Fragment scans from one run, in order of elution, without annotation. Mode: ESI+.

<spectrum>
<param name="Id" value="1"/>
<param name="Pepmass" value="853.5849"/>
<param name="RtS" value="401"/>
<Mz>125.1131 159.1136 163.1047 227.1285 251.1255 351.2021 386.1453 417.2869 563.3494 579.3525 663.4159 807.9953 808.9761 809.0158 849.5201 850.5281 851.5245 853.5840</Mz>
<intensity>1 1 1 1 1 1 1 1 1 1 2 2 1 1 1 2 2 100</intensity>
</spectrum>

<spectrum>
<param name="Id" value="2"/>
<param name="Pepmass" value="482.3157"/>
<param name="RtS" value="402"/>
<Mz>93.0699 123.0806 129.0541 153.0471 155.1107 159.0787 179.1828 184.0765 197.0778 207.1601 218.1500 235.1521 235.2467 264.1444 285.2531 321.2540 466.3483 482.3119</Mz>
<intensity>11 17 11 11 12 14 11 11 17 11 11 12 13 11 11 11 12 100</intensity>
</spectrum>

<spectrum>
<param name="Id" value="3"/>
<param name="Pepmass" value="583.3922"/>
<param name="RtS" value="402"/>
<Mz>127.0751 167.1032 168.0815 227.0906 251.1276 268.1217 293.2019 308.2188 337.3037 398.2869 410.1814 415.2393 443.2690 540.3495 580.3827 580.4666 581.3624 583.3918</Mz>
<intensity>5 4 4 4 4 4 4 4 6 5 4 4 4 4 5 4 16 100</intensity>
</spectrum>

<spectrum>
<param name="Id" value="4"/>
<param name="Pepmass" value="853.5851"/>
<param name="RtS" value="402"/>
<Mz>111.0766 119.0831 147.0792 159.1178 164.9636 189.1142 233.1315 251.1233 353.2285 361.1662 407.3628 465.2681 527.3401 663.4240 807.9954 850.5334 851.5419 853.5851</Mz>
<intensity>1 2 1 1 1 1 1 1 1 1 1 1 1 1 1 1 3 100</intensity>
</spectrum>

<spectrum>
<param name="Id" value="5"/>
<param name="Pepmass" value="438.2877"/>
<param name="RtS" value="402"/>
<Mz>95.0333 116.0651 145.0993 151.1145 152.8650 177.0912 177.1177 255.2079 266.1195 309.2565 334.1663 341.3184 418.1986 435.3098 435.7905 436.3273 436.6843 438.2874</Mz>
<intensity>3 3 3 4 4 3 3 4 3 4 3 3 3 6 3 5 3 100</intensity>
</spectrum>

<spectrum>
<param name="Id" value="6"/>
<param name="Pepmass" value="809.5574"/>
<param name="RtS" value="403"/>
<Mz>151.1145 173.0968 173.1308 184.0735 185.0706 195.1141 201.1647 233.1467 245.1362 291.1521 335.2000 387.1938 481.2648 497.2923 563.3698 806.5409 807.5337 809.5576</Mz>
<intensity>1 1 1 7 1 1 1 1 1 1 1 1 1 1 1 2 4 100</intensity>
</spectrum>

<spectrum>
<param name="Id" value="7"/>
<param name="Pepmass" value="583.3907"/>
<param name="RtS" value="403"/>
<Mz>127.0782 139.1082 161.0940 161.1281 181.0804 197.0810 269.0974 351.2393 398.2828 425.2789 427.3479 465.2991 517.2978 567.3966 580.3830 581.3546 581.3896 583.3906</Mz>
<intensity>5 8 4 4 5 7 7 5 4 5 8 4 4 5 6 11 15 100</intensity>
</spectrum>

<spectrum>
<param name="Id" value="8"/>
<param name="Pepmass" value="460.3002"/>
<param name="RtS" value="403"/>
<Mz>95.0489 113.0576 123.1147 153.0906 213.1157 214.1154 231.1242 311.8744 315.1505 399.3352 415.3544 439.3544 443.3462 457.3119 457.3549 458.3139 458.3479 460.2953</Mz>
<intensity>27 21 17 33 17 22 17 17 19 18 28 22 27 23 42 19 18 100</intensity>
</spectrum>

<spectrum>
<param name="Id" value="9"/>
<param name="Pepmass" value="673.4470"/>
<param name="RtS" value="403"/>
<Mz>105.0683 121.1019 139.1199 165.1220 187.1526 321.2539 349.2061 361.2267 377.1840 379.1665 401.2251 489.3058 517.3167 657.4312 670.4352 671.3599 671.4246 673.4448</Mz>
<intensity>12 12 10 11 10 11 10 11 10 16 10 10 10 16 18 10 23 100</intensity>
</spectrum>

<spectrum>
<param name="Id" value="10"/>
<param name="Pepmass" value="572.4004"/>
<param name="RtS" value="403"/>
<Mz>73.0642 117.0877 123.0781 191.1822 207.1028 225.1397 250.1557 261.1499 277.1431 318.1983 385.3102 389.2581 395.3720 423.2606 441.2614 563.3906 569.3600 570.3671</Mz>
<intensity>49 89 49 48 84 66 52 76 74 56 82 69 73 49 78 63 100 70</intensity>
</spectrum>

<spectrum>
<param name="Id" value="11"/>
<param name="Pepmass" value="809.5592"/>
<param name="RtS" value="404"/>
<Mz>149.0993 167.1058 184.0750 293.2155 365.1391 387.1737 447.2553 550.3058 585.4311 589.3824 605.3201 629.3868 805.5176 805.5392 806.5114 807.4686 807.5224 809.5572</Mz>
<intensity>1 1 4 1 1 1 1 1 1 1 1 1 1 1 2 1 2 100</intensity>
</spectrum>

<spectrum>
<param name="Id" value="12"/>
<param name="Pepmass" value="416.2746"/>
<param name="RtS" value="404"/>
<Mz>136.1153 147.1113 152.9732 155.1032 159.1227 179.1002 199.9790 206.0575 208.1053 246.1491 279.2274 291.2675 296.3121 310.3031 383.2044 413.3080 414.3321 416.2742</Mz>
<intensity>9 11 9 11 15 12 9 11 9 10 16 18 11 10 12 12 12 100</intensity>
</spectrum>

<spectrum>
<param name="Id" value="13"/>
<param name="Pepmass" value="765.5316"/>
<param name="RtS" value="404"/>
<Mz>169.1195 191.1070 439.2460 445.2892 547.3522 617.4060 761.4812 761.5167 762.4730 763.5070 763.5232 765.5329</Mz>
<intensity>1 1 1 1 1 1 1 1 1 1 1 100</intensity>
</spectrum>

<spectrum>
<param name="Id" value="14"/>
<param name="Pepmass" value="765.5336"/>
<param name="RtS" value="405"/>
<Mz>135.1163 225.1637 287.1603 465.3208 590.9004 762.4728 762.5428 763.4772 765.5328</Mz>
<intensity>1 1 1 1 1 1 1 1 100</intensity>
</spectrum>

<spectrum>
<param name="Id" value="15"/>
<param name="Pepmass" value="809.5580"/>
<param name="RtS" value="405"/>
<Mz>161.0923 184.0747 185.1438 218.1380 247.1517 257.1823 323.2675 394.2202 395.1539 465.3343 481.2627 485.2886 637.4701 645.3723 711.1744 807.4905 807.5480 809.5577</Mz>
<intensity>4 13 6 4 4 4 3 3 4 4 4 4 4 4 4 7 11 100</intensity>
</spectrum>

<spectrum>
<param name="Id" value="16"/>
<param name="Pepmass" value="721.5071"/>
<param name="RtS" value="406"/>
<Mz>465.3347 717.4530 718.4727 719.4609 721.5068</Mz>
<intensity>1 1 1 1 100</intensity>
</spectrum>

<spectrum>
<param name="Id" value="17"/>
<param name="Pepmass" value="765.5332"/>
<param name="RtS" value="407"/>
<Mz>149.1313 151.0804 183.0984 267.1588 321.1329 386.7083 407.2070 463.2964 465.3353 479.3127 513.3120 516.7916 663.3954 761.4947 762.4547 762.5145 763.4970 765.5320</Mz>
<intensity>3 2 3 2 3 2 3 3 3 3 2 2 2 2 3 3 8 100</intensity>
</spectrum>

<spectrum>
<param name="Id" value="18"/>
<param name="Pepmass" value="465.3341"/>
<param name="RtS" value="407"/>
<Mz>122.8303 123.1148 135.0825 142.0722 143.0956 160.0886 165.0939 167.0862 173.0917 173.1492 183.1199 194.0914 199.1407 243.1601 382.3525 447.2933 463.3029 465.3279</Mz>
<intensity>8 7 9 7 13 7 8 10 7 7 8 7 7 8 8 7 25 100</intensity>
</spectrum>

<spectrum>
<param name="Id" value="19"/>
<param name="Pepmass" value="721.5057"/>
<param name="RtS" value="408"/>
<Mz>122.1085 135.0825 139.0707 165.0914 174.1319 291.1725 355.1748 367.1775 419.2359 421.2511 494.3349 533.3337 536.1879 690.3911 717.4444 717.4583 719.4496 721.5056</Mz>
<intensity>1 1 2 1 1 2 1 1 1 1 1 1 1 1 1 1 6 100</intensity>
</spectrum>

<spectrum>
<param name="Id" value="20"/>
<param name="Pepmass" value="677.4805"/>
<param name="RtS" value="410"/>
<Mz>97.0622 156.0970 159.1200 209.0782 321.2387 345.2368 346.2386 349.2724 351.2811 353.2657 363.2148 461.2741 658.4107 674.4312 674.4694 675.4276 675.4644 677.4789</Mz>
<intensity>3 3 3 3 4 7 3 9 2 4 2 3 3 4 3 9 8 100</intensity>
</spectrum>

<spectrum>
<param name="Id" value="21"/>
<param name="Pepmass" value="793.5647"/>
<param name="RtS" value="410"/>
<Mz>243.1177 275.1947 343.2168 387.2350 417.2201 433.1448 465.3254 471.2353 483.2540 495.2887 505.3161 533.3769 789.4758 790.4658 790.5162 791.4531 791.5092 793.5626</Mz>
<intensity>1 1 1 1 1 1 2 2 1 1 1 1 2 1 1 1 3 100</intensity>
</spectrum>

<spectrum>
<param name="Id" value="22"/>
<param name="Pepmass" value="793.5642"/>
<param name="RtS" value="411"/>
<Mz>149.0916 173.1282 184.0767 219.1329 247.1048 425.2576 433.1523 437.2930 447.2831 453.2896 465.3486 471.2309 503.2708 775.4921 789.5317 790.5032 791.5250 793.5622</Mz>
<intensity>2 2 3 2 2 2 6 4 2 2 2 2 2 2 3 2 5 100</intensity>
</spectrum>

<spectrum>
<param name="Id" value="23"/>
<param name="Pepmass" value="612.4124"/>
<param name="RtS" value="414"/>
<Mz>99.0392 127.1118 137.1287 171.1375 191.1390 213.1185 217.1260 217.1934 315.1572 335.1595 345.2497 351.2430 422.3528 425.3567 609.3919 609.3996 610.4013 612.4127</Mz>
<intensity>4 5 5 4 6 6 5 5 5 9 5 4 5 6 17 9 8 100</intensity>
</spectrum>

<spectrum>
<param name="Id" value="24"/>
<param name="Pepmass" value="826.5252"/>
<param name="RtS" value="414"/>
<Mz>184.0798 233.2348 256.2406 305.1888 325.2025 343.2167 356.7505 360.2296 451.3204 463.2980 467.2927 481.3082 527.3647 793.9445 822.5186 823.5457 824.5425 826.5238</Mz>
<intensity>10 8 8 8 9 8 8 8 10 9 8 10 10 14 14 38 21 100</intensity>
</spectrum>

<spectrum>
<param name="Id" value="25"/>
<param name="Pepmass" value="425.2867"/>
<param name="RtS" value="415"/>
<Mz>87.0803 119.0860 134.9576 135.1171 151.0900 161.0947 167.0826 186.7761 187.1133 189.0192 215.8415 227.1912 229.0263 290.8704 331.2607 335.7676 422.9210 425.2881</Mz>
<intensity>1 2 1 1 1 1 1 1 1 1 1 1 1 1 1 1 1 100</intensity>
</spectrum>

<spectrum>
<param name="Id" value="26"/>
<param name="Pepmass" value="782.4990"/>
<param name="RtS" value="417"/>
<Mz>195.1484 237.1139 281.1748 288.1771 423.3005 437.3310 443.2647 457.2852 467.2943 500.3156 521.3480 763.4952 778.4927 779.4986 779.5414 779.6080 780.5128 782.4992</Mz>
<intensity>4 4 6 5 6 5 5 4 5 5 5 5 6 13 6 6 7 100</intensity>
</spectrum>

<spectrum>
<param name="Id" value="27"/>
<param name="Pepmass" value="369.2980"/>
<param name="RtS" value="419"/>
<Mz>118.0791 119.0839 121.1041 124.9575 134.9808 157.0984 180.9975 187.1461 199.1167 211.1230 213.1302 222.0265 226.1824 227.1794 279.1644 322.6563 360.2297 369.2981</Mz>
<intensity>3 4 3 3 3 5 3 3 2 3 3 3 3 3 3 3 3 100</intensity>
</spectrum>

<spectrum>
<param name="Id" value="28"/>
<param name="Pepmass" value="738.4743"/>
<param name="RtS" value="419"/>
<Mz>133.0998 146.0966 153.1332 233.1741 278.1984 283.2628 333.2162 435.3139 437.2539 483.3479 497.9744 560.3580 734.4598 734.5275 735.4855 736.0460 736.4811 738.4736</Mz>
<intensity>2 2 2 2 2 2 2 3 2 2 2 2 3 2 9 2 3 100</intensity>
</spectrum>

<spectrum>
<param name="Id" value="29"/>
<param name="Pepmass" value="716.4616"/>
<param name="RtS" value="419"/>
<Mz>147.1152 157.1009 166.0903 166.1125 227.1267 325.2680 375.2529 401.2342 403.2295 417.2202 464.2490 690.4462 712.9657 713.4579 714.4532 714.5289 714.9249 716.4614</Mz>
<intensity>1 2 1 1 1 1 1 1 1 1 1 1 1 3 3 2 1 100</intensity>
</spectrum>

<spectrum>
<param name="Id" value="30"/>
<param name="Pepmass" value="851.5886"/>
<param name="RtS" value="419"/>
<Mz>211.0933 339.1710 369.3022 483.3605 485.7754 505.3369 532.3350 560.3204 563.3560 737.5219 769.4373 807.9971 809.0124 847.5382 848.5573 849.5328 849.5522 849.5660</Mz>
<intensity>34 28 27 21 22 24 21 27 25 28 23 100 22 28 40 58 58 67</intensity>
</spectrum>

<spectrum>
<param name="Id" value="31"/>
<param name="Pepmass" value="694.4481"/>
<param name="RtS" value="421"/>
<Mz>102.0663 167.1044 267.1555 347.2073 368.2873 377.2408 547.3555 676.4553 690.4269 690.7538 691.0829 691.3688 691.4571 691.9678 692.3714 692.4645 692.9464 694.4471</Mz>
<intensity>1 1 1 1 1 1 1 1 1 1 1 3 3 1 2 1 1 100</intensity>
</spectrum>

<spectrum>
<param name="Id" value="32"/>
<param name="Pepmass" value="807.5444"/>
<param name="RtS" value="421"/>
<Mz>166.0100 184.0728 214.1068 341.1973 353.1855 473.3166 494.3271 551.2997 552.3074 745.4388 763.5244 788.5078 792.4989 803.4708 804.4811 804.5554 805.5374 807.5432</Mz>
<intensity>2 14 3 3 2 2 3 3 2 3 2 3 3 5 4 3 10 100</intensity>
</spectrum>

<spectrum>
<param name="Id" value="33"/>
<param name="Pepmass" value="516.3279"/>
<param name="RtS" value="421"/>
<Mz>123.0839 191.1731 262.0768 313.2748 321.2399 384.1394 408.2694 451.2975 455.3379 479.3571 481.8213 498.3697 500.3826 513.3491 514.3110 514.3566 514.6558 516.3259</Mz>
<intensity>8 16 8 13 8 9 8 8 9 8 9 10 8 27 9 26 8 100</intensity>
</spectrum>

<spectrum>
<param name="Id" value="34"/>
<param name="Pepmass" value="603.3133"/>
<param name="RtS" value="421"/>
<Mz>142.9382 151.0323 189.1674 239.0918 291.1674 305.1736 306.1799 369.3274 385.2042 423.3427 427.3520 483.3601 484.3728 486.3279 533.3782 600.3942 601.3976 603.3164</Mz>
<intensity>15 13 10 11 9 17 10 9 9 10 9 19 12 9 10 13 22 100</intensity>
</spectrum>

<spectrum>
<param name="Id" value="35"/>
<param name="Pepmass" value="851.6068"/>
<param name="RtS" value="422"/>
<Mz>111.0839 133.0991 269.1803 389.2585 433.2527 505.3385 629.3871 679.4703 680.4592 789.4771 808.0013 808.0825 847.5518 848.0334 848.5585 848.7038 849.5297 851.6064</Mz>
<intensity>1 1 1 1 1 1 1 1 1 1 1 1 1 1 1 1 2 100</intensity>
</spectrum>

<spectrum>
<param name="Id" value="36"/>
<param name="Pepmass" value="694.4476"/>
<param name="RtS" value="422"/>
<Mz>209.1162 221.1178 227.1375 261.1504 325.1617 363.2035 627.4154 635.4232 646.3824 647.0759 650.4138 690.4417 691.3672 691.4683 692.3683 692.4301 692.4703 694.4473</Mz>
<intensity>1 1 2 1 1 1 1 1 2 1 1 1 15 6 7 5 6 100</intensity>
</spectrum>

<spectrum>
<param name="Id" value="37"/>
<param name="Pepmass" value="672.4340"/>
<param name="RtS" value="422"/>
<Mz>211.0968 227.1374 317.1846 319.2196 347.2534 349.2781 501.3572 589.4202 603.3210 635.4164 641.4250 655.4706 669.4327 669.4805 669.9548 670.4362 670.8689 672.4347</Mz>
<intensity>1 1 1 1 1 1 1 1 1 1 1 1 3 1 1 1 1 100</intensity>
</spectrum>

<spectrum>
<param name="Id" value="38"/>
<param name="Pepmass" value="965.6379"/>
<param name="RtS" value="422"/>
<Mz>175.1499 286.1654 349.1948 393.2220 447.2696 455.3200 495.3348 505.3321 507.3133 521.3450 535.3533 565.3765 803.4993 961.6083 962.5649 962.6478 963.6052 965.6373</Mz>
<intensity>8 6 6 10 6 6 8 6 6 6 6 6 8 11 7 6 15 100</intensity>
</spectrum>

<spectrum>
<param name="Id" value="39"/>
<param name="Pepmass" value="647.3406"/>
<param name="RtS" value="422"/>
<Mz>142.9378 177.1139 221.0839 239.0874 265.0988 273.0120 309.1343 311.2953 335.1935 345.2038 347.2477 351.2043 393.1759 527.3950 528.3946 644.4433 645.4194 647.3401</Mz>
<intensity>5 5 4 5 4 4 4 4 5 5 6 5 4 9 9 6 11 100</intensity>
</spectrum>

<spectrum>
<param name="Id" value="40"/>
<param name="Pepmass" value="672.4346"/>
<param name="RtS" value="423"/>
<Mz>137.1311 151.0771 161.0940 221.1266 337.2379 347.2522 361.2321 375.2250 401.2411 403.2408 481.3344 589.4308 656.7737 668.4092 668.4457 669.4382 670.4326 672.4337</Mz>
<intensity>1 1 1 1 1 2 1 1 1 1 1 4 1 1 1 2 2 100</intensity>
</spectrum>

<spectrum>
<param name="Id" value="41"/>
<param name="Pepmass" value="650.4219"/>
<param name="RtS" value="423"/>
<Mz>135.0835 175.1054 179.1002 199.1194 293.1449 359.2188 423.3139 501.3170 631.4374 646.3966 647.3399 647.4310 647.6121 648.3403 648.4260 648.7626 648.9059 650.4216</Mz>
<intensity>1 1 1 1 1 1 1 1 1 1 14 3 1 7 2 1 1 100</intensity>
</spectrum>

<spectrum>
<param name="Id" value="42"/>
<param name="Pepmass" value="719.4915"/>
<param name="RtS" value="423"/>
<Mz>233.1589 267.1140 275.3102 321.2433 347.2573 348.2678 417.2194 419.2313 463.2444 650.4202 650.9175 715.4597 715.9627 716.4720 716.9664 717.4420 717.4858 719.4917</Mz>
<intensity>1 1 1 1 1 1 2 2 4 2 1 1 1 2 1 3 4 100</intensity>
</spectrum>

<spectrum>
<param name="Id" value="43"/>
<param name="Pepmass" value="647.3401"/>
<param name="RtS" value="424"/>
<Mz>95.0838 142.9374 183.1253 287.1619 333.1691 347.2628 363.1674 427.2673 457.3052 527.3922 528.3957 529.3980 531.3520 587.4045 644.4242 645.4238 645.6550 647.3413</Mz>
<intensity>5 5 4 4 4 5 8 5 5 18 7 5 5 5 6 33 5 100</intensity>
</spectrum>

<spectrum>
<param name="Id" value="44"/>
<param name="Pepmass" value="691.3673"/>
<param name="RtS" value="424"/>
<Mz>142.9430 151.0315 193.1292 195.0639 239.0897 243.1465 257.1551 317.1751 347.2514 395.3001 417.2202 571.4150 572.4244 649.4079 657.4066 688.4501 689.4529 691.3672</Mz>
<intensity>5 4 4 4 5 4 4 3 4 4 5 22 7 3 4 3 10 100</intensity>
</spectrum>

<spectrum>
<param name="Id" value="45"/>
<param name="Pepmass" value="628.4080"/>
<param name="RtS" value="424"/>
<Mz>147.1164 166.0925 177.1099 210.1214 253.2001 317.1816 333.1954 335.2159 390.2552 425.3375 438.3499 447.2872 545.3992 546.4006 625.3857 625.4341 626.4255 628.4081</Mz>
<intensity>1 1 1 1 1 1 1 1 1 1 1 1 1 1 1 1 1 100</intensity>
</spectrum>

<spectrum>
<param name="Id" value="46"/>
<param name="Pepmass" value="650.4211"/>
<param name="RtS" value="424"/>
<Mz>163.0814 166.0907 174.0848 181.1205 283.2639 284.2643 313.2806 317.1750 361.2441 447.2972 599.4483 647.3408 647.4022 647.4508 648.3442 648.4536 648.8506 650.4207</Mz>
<intensity>1 1 1 1 3 1 1 1 1 1 1 13 4 4 7 4 1 100</intensity>
</spectrum>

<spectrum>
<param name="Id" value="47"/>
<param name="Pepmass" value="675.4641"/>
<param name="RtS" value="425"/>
<Mz>184.0681 247.0922 284.2632 361.1979 419.2171 420.2285 429.2672 491.3444 493.3431 521.3702 641.4238 641.9240 671.9432 672.4254 672.9340 673.4479 673.9396 675.4646</Mz>
<intensity>1 1 1 1 4 1 1 1 1 1 2 1 1 4 6 4 3 100</intensity>
</spectrum>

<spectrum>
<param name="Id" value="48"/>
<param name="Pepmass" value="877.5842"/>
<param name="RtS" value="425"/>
<Mz>175.0725 184.0779 233.8395 241.0990 271.1453 447.3143 505.3576 507.2819 523.3080 545.3857 553.3445 595.3291 621.3298 796.0582 873.5779 874.5861 875.5500 877.5848</Mz>
<intensity>4 4 2 3 2 3 3 4 3 3 3 5 3 3 3 5 7 100</intensity>
</spectrum>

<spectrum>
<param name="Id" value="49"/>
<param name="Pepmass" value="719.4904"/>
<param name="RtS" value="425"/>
<Mz>184.0698 189.1290 249.1534 339.2583 401.2242 402.2353 403.2404 419.2379 450.4360 463.2536 465.2862 601.3988 648.3660 650.4312 715.4701 716.4471 717.4904 719.4861</Mz>
<intensity>6 7 5 5 9 5 8 6 5 8 5 6 5 7 6 5 12 100</intensity>
</spectrum>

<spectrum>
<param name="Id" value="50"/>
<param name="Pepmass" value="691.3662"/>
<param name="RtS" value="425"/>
<Mz>129.0721 142.9366 149.1360 239.0846 309.1236 347.2532 391.2419 417.2189 483.3587 537.3487 571.4170 572.4195 631.4169 687.4559 688.4611 689.4546 689.4941 691.3679</Mz>
<intensity>5 6 7 9 6 6 4 8 5 5 20 12 5 9 4 16 9 100</intensity>
</spectrum>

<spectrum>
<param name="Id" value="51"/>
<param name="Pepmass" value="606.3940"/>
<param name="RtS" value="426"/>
<Mz>133.0922 177.1125 184.0724 211.0914 283.2631 291.1819 306.1713 307.1759 318.1790 349.1512 350.1666 603.3165 603.4221 604.3911 604.4168 604.4254 604.4953 606.3945</Mz>
<intensity>1 1 1 1 1 1 1 1 1 1 1 1 2 1 2 1 1 100</intensity>
</spectrum>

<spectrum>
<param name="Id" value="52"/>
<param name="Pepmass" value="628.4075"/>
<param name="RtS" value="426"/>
<Mz>117.0876 159.1187 239.1361 283.2623 317.1688 333.1645 389.2450 422.3446 439.3560 441.3318 505.3344 587.3522 603.3985 625.4067 625.9340 626.3856 626.4744 628.4068</Mz>
<intensity>1 1 1 2 1 2 1 1 1 1 2 1 1 2 1 2 2 100</intensity>
</spectrum>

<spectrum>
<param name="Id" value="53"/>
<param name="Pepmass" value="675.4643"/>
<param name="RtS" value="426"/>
<Mz>125.1041 157.0983 166.0944 184.0740 195.1157 233.1118 313.2736 335.1419 403.2410 419.2286 475.2564 606.3940 606.8956 641.9401 672.4344 672.9508 673.4380 675.4612</Mz>
<intensity>3 3 3 5 3 3 4 3 3 4 3 8 3 4 6 3 7 100</intensity>
</spectrum>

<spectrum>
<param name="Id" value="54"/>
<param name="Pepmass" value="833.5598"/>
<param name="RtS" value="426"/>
<Mz>109.1006 173.1288 184.0744 223.1024 294.1320 366.2161 547.3586 551.2994 654.4668 718.4686 773.4830 829.5143 829.5488 831.0648 831.4720 831.5322 832.0255 833.5561</Mz>
<intensity>2 2 4 2 2 2 2 5 2 2 2 2 2 2 5 4 2 100</intensity>
</spectrum>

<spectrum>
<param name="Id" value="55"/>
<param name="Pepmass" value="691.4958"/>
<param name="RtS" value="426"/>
<Mz>107.0869 109.0653 121.0996 179.0682 227.1425 227.1901 375.2423 417.2137 435.2943 571.4172 606.3918 607.4311 671.4523 687.4677 688.4487 688.4731 689.4489 691.4915</Mz>
<intensity>6 4 4 4 4 5 5 5 4 7 5 4 4 4 5 4 12 100</intensity>
</spectrum>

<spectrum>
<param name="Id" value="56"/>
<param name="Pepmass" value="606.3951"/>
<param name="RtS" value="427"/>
<Mz>131.0862 133.0825 160.0885 267.1196 279.0779 283.2660 325.2475 393.3255 505.3528 518.3386 560.3695 581.3466 602.8757 603.3880 603.4332 604.3067 604.4397 606.3953</Mz>
<intensity>1 1 1 1 1 3 1 1 1 1 1 1 1 2 8 1 4 100</intensity>
</spectrum>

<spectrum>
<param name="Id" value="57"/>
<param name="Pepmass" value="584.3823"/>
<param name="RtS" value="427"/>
<Mz>227.1297 261.1490 291.1919 305.1568 313.2772 321.2421 337.1977 375.1962 395.3316 423.2415 483.3623 485.3746 545.2698 567.4283 581.3706 581.4041 582.3936 584.3819</Mz>
<intensity>1 1 1 1 1 1 1 1 1 1 1 1 1 1 1 2 1 100</intensity>
</spectrum>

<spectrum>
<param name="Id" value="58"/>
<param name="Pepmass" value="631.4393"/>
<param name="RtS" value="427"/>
<Mz>124.0809 145.1001 173.1413 291.1520 333.1680 335.1776 375.1978 487.3133 506.3388 562.8790 621.4142 627.9266 628.4095 628.8154 628.9094 629.4138 629.9156 631.4384</Mz>
<intensity>2 3 2 3 2 2 6 2 2 2 2 4 9 2 13 10 4 100</intensity>
</spectrum>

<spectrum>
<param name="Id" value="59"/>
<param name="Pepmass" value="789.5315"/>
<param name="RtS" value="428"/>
<Mz>109.0653 184.0762 219.1084 249.1377 329.2009 333.1891 401.2290 423.3629 435.2939 439.3502 465.3197 487.2665 499.2485 507.2727 589.3423 752.9990 787.5090 789.5311</Mz>
<intensity>1 3 2 2 2 1 2 2 2 2 2 2 2 4 2 1 4 100</intensity>
</spectrum>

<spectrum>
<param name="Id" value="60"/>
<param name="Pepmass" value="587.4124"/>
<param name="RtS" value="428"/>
<Mz>133.1112 135.1194 289.1873 313.2736 315.1570 317.1725 319.1873 331.1695 331.1936 332.1741 421.2603 583.7637 584.2919 584.3807 584.8830 585.3828 585.8851 587.4122</Mz>
<intensity>1 2 2 1 1 1 2 2 2 1 1 1 2 61 50 30 6 100</intensity>
</spectrum>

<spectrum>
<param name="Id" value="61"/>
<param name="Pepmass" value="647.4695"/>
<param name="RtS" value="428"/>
<Mz>107.0828 117.0656 121.1052 151.0438 159.1187 193.1170 321.3216 322.2300 339.2926 367.2192 395.3553 433.2318 445.3898 447.3224 627.4425 644.4145 645.4170 647.4700</Mz>
<intensity>4 6 7 5 5 5 4 4 5 5 4 5 4 4 5 8 19 100</intensity>
</spectrum>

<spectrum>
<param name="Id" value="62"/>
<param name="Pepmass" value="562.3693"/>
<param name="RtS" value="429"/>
<Mz>109.0646 153.0889 197.0511 233.1123 249.1807 251.1633 253.1003 261.1452 279.1755 283.2617 447.1459 491.3466 558.3509 559.3451 559.4124 560.1310 560.4138 562.3690</Mz>
<intensity>1 1 1 1 1 1 1 1 1 1 1 1 1 1 4 1 1 100</intensity>
</spectrum>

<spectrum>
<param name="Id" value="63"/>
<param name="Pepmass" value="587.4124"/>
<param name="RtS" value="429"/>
<Mz>125.0975 128.9570 135.0455 143.0932 190.1121 243.1445 261.1436 307.1932 317.1702 331.1678 359.1924 411.3641 574.5120 584.3813 584.8817 585.3835 585.8860 587.4117</Mz>
<intensity>3 2 3 2 2 2 4 3 4 4 2 3 3 54 55 31 8 100</intensity>
</spectrum>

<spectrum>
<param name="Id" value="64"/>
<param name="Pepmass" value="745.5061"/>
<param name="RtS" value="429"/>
<Mz>111.0821 159.1196 265.1386 315.1850 376.2061 391.2814 401.2389 420.2345 440.2845 446.2713 447.2695 463.2546 685.4308 741.4823 742.4758 743.4522 743.4724 745.5058</Mz>
<intensity>2 3 2 1 2 2 1 2 1 2 2 5 1 2 2 3 3 100</intensity>
</spectrum>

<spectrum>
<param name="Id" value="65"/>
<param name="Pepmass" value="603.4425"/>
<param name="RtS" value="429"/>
<Mz>173.0923 187.9903 255.1468 256.1363 265.1349 292.1598 305.1770 317.1659 427.3534 430.2218 436.3085 505.3446 520.7592 535.3393 542.3496 547.3289 601.4089 603.4427</Mz>
<intensity>3 2 2 2 3 3 3 3 3 2 3 4 2 3 3 2 4 100</intensity>
</spectrum>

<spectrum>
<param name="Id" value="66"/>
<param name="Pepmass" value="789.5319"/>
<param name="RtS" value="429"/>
<Mz>184.0736 307.1583 313.6821 391.2117 447.2679 459.3174 465.3311 489.2747 507.2742 508.2736 519.3533 535.2792 633.4222 769.5233 785.4792 787.4896 787.5364 789.5270</Mz>
<intensity>17 10 9 9 10 8 10 10 10 10 9 9 8 9 9 25 14 100</intensity>
</spectrum>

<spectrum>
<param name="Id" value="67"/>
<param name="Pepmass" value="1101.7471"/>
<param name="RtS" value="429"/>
<Mz>101.0661 151.1145 153.0889 184.0737 343.1935 359.2250 360.2108 415.1877 495.2112 509.3478 510.3510 531.3273 616.4230 617.3762 665.4438 1098.6095 1099.6755 1101.7465</Mz>
<intensity>2 2 3 2 2 2 3 3 3 5 3 3 2 2 2 2 3 100</intensity>
</spectrum>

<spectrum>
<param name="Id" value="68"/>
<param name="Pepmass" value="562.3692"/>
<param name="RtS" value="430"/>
<Mz>207.1296 233.0892 233.1187 236.1015 261.1464 265.1678 348.2120 349.2690 406.3001 457.1976 461.8100 501.3531 519.3854 559.2488 559.4169 560.4203 560.4865 562.3691</Mz>
<intensity>2 1 1 1 1 1 1 1 1 1 1 1 1 1 39 24 2 100</intensity>
</spectrum>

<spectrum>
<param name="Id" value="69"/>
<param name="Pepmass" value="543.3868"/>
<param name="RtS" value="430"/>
<Mz>135.1218 147.0776 167.1082 173.0786 175.1437 194.1171 251.9077 335.2545 402.2896 420.3122 481.2584 521.4813 540.3564 540.8562 541.3591 541.4346 541.8544 543.3843</Mz>
<intensity>3 3 3 3 4 3 3 3 3 3 3 3 90 60 29 5 10 100</intensity>
</spectrum>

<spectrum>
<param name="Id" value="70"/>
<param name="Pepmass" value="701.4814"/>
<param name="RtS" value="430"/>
<Mz>107.0907 133.1016 157.1034 208.0972 225.1339 331.1832 377.2239 389.2371 401.2279 403.2438 419.2244 429.2661 490.3445 543.3277 562.3641 698.4597 699.4737 701.4800</Mz>
<intensity>2 2 2 1 2 2 2 2 2 3 3 2 2 2 2 2 2 100</intensity>
</spectrum>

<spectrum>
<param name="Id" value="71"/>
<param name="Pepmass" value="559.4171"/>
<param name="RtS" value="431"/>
<Mz>121.0998 136.0945 139.0788 159.0812 177.0907 190.0875 201.1000 233.1183 234.1239 235.1373 247.1618 261.1576 291.1523 301.2118 348.2590 393.1010 557.3655 559.4163</Mz>
<intensity>2 2 2 2 3 2 2 3 2 3 2 3 3 4 3 2 2 100</intensity>
</spectrum>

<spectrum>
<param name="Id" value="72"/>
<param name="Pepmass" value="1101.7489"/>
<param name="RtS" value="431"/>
<Mz>209.1186 221.0764 231.1805 350.1818 367.2157 465.3530 607.4138 615.4382 620.4377 621.3973 623.4077 637.4581 791.4535 949.6132 1097.6824 1099.6133 1099.6888 1101.7482</Mz>
<intensity>6 6 7 5 7 6 11 7 7 9 7 6 6 6 10 5 10 100</intensity>
</spectrum>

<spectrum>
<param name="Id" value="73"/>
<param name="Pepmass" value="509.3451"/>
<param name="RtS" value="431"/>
<Mz>91.0571 101.0586 110.1126 115.0604 119.0882 129.0790 195.0660 197.0774 245.1531 257.2461 265.1441 313.2742 319.2278 447.9329 489.3102 506.3541 507.3349 509.3445</Mz>
<intensity>3 3 3 3 5 3 7 8 3 4 3 4 4 3 3 5 21 100</intensity>
</spectrum>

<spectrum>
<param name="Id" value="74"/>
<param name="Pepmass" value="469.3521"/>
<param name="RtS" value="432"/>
<Mz>50.0156 95.0904 103.0652 107.0870 111.0809 163.1120 177.0622 197.1489 203.0732 231.0141 240.2323 301.2173 329.2553 466.3180 466.8146 467.3237 467.7993 469.3561</Mz>
<intensity>41 41 38 40 94 37 37 37 40 43 67 43 43 100 76 60 46 62</intensity>
</spectrum>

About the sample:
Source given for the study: Homo sapiens
MS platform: maXis
Study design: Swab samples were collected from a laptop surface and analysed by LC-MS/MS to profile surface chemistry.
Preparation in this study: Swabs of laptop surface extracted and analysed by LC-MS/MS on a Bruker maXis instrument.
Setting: laptop surface
Material: laptop surface swab
Title: laptop v3
